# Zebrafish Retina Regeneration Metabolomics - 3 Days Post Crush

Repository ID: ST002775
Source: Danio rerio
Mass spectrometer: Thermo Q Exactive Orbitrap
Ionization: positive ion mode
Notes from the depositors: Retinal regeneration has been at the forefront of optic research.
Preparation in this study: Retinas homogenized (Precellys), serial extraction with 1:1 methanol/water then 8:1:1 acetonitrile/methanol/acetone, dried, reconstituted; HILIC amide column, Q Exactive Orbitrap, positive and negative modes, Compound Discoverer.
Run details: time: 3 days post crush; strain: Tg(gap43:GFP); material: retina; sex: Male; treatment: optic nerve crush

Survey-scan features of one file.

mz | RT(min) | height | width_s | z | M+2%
119.085 | 0.69 | 4.0e6 | 4 | - | -
206.083 | 0.71 | 8.2e7 | 4 | - | -
415.211 | 0.71 | 4.9e7 | 4 | 1 | 3
207.075 | 0.71 | 3.0e7 | 3 | 1 | -
299.121 | 0.71 | 1.8e7 | 3 | 1 | -
432.238 | 0.71 | 1.7e7 | 3 | 1 | -
166.083 | 0.71 | 1.1e7 | 6 | 1 | 21
219.095 | 0.71 | 1.1e7 | 4 | - | -
194.081 | 0.71 | 8.3e6 | 5 | - | -
205.074 | 0.71 | 4.6e6 | 3 | - | -
580.290 | 0.71 | 4.5e6 | 4 | - | -
234.116 | 0.71 | 4.2e6 | 4 | - | -
234.133 | 0.71 | 3.9e6 | 7 | - | -
205.084 | 0.71 | 3.2e6 | 4 | - | -
437.193 | 0.71 | 3.2e6 | 3 | 1 | -
148.039 | 0.71 | 3.1e6 | 4 | - | -
220.097 | 0.73 | 1.1e8 | 5 | 1 | -
163.133 | 0.73 | 3.8e7 | 4 | 1 | 1
207.159 | 0.73 | 1.5e7 | 4 | 1 | 4
107.071 | 0.73 | 5.6e6 | 5 | - | -
179.064 | 0.74 | 4.7e7 | 4 | 1 | 4
149.117 | 0.74 | 5.6e6 | 4 | - | -
123.081 | 0.74 | 4.0e6 | 12 | 1 | -
135.102 | 0.76 | 4.7e7 | 6 | - | -
122.097 | 0.76 | 4.0e7 | 5 | - | -
73.065 | 0.76 | 4.9e6 | 5 | - | -
251.185 | 0.76 | 3.8e6 | 4 | - | -
165.048 | 0.78 | 1.3e8 | 4 | 1 | 4
89.060 | 0.78 | 5.7e6 | 6 | - | -
117.091 | 0.78 | 4.3e6 | 5 | - | -
198.098 | 0.80 | 1.8e9 | 7 | 1 | -
199.101 | 0.80 | 9.6e7 | 7 | 1 | -
197.094 | 0.80 | 4.9e7 | 6 | - | -
199.095 | 0.80 | 2.4e7 | 7 | 1 | -
145.051 | 0.81 | 2.6e7 | 5 | - | -
226.180 | 0.81 | 2.3e7 | 4 | 1 | -
146.044 | 0.81 | 1.9e7 | 5 | 1 | -
244.191 | 0.81 | 1.5e7 | 4 | 1 | -
266.172 | 0.81 | 5.2e6 | 4 | - | -
212.164 | 0.83 | 4.4e6 | 3 | 1 | -
